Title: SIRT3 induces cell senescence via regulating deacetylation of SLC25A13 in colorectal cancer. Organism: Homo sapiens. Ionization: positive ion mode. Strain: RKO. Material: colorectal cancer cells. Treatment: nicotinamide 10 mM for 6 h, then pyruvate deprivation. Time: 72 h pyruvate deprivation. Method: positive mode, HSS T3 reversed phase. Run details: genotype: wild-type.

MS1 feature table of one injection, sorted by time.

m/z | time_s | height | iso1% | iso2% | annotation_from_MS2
90.5070 | 808 | 4.6e7 | - | - |
226.0108 | 808 | 3.9e7 | - | - |
113.0164 | 808 | 3.0e7 | - | - |
84.0810 | 808 | 2.8e7 | - | - | C5H10N+
223.9872 | 808 | 1.5e7 | - | - |
496.3373 | 808 | 1.2e7 | 29 | - |
118.0860 | 808 | 9.2e6 | - | - |
480.3061 | 809 | 7.3e7 | 23 | 3 | LPE 18:1, C23H46NO7P [M+H]+
205.0161 | 809 | 2.5e7 | 8 | - |
167.0120 | 809 | 2.4e7 | - | - |
110.5214 | 809 | 2.3e7 | - | - |
181.9873 | 809 | 2.1e7 | - | - |
120.0252 | 809 | 1.9e7 | - | - |
153.9926 | 809 | 1.6e7 | - | - |
98.0136 | 809 | 1.4e7 | - | - |
438.2955 | 809 | 1.4e7 | 23 | - |
139.0172 | 809 | 1.0e7 | - | - |
121.0229 | 809 | 9.0e6 | - | - |
130.5211 | 809 | 8.8e6 | - | - |
195.9925 | 809 | 8.2e6 | - | - |
454.2904 | 809 | 8.1e6 | - | - |
110.0230 | 809 | 8.0e6 | - | - |
289.1294 | 809 | 8.0e6 | - | - |
267.6159 | 809 | 7.1e6 | 24 | - |
836.5389 | 809 | 6.6e6 | 47 | - |
156.9899 | 810 | 3.7e7 | 4 | 38 |
89.5068 | 810 | 3.4e7 | - | - |
138.9947 | 810 | 1.6e7 | 5 | - |
165.9821 | 810 | 1.2e7 | - | - |
224.0105 | 810 | 7.9e6 | - | - |
83.0606 | 811 | 4.0e7 | 5 | - |
169.9765 | 811 | 1.5e7 | - | - |
130.5328 | 811 | 1.1e7 | - | - |
110.5215 | 811 | 3.1e7 | - | - |
109.0223 | 811 | 2.4e7 | 9 | - |
130.0494 | 811 | 7.0e6 | - | - |
110.0199 | 812 | 3.9e8 | - | - |
154.9895 | 812 | 1.8e8 | 2 | - |
84.0810 | 812 | 2.0e7 | - | - | C5H10N+
182.9843 | 813 | 8.0e7 | 5 | - |
98.5121 | 813 | 6.4e7 | - | - |
141.9579 | 813 | 7.4e6 | - | - |
110.5184 | 813 | 5.7e6 | - | - |
180.9889 | 813 | 5.5e6 | - | - |
196.0158 | 814 | 1.8e7 | 7 | - |
152.9942 | 814 | 1.3e7 | 5 | 9 |
98.5121 | 815 | 6.4e7 | - | - |
113.9634 | 815 | 3.2e7 | 2 | - |
155.9928 | 815 | 8.6e6 | 7 | 8 |
328.9135 | 815 | 5.3e6 | - | - |
130.0494 | 816 | 6.9e6 | - | - |
84.0446 | 817 | 5.2e6 | - | - |
98.5121 | 818 | 5.5e7 | - | - |
84.0446 | 824 | 5.5e6 | - | - |
83.0606 | 827 | 2.6e7 | - | - |
282.9088 | 830 | 2.1e7 | - | - |
89.5068 | 831 | 8.6e6 | - | - |
84.0446 | 832 | 5.7e6 | - | - |
84.0811 | 833 | 1.6e7 | - | - | C5H10N+
171.9921 | 840 | 1.4e7 | - | - |
199.9869 | 841 | 1.3e7 | 5 | 1 |
83.0607 | 843 | 1.5e7 | - | - |
84.0810 | 844 | 2.0e7 | - | - |
84.0810 | 851 | 2.7e7 | - | - |
84.0811 | 861 | 3.0e7 | - | - |
84.0811 | 876 | 3.8e7 | - | - |
84.0810 | 880 | 4.1e7 | - | - |
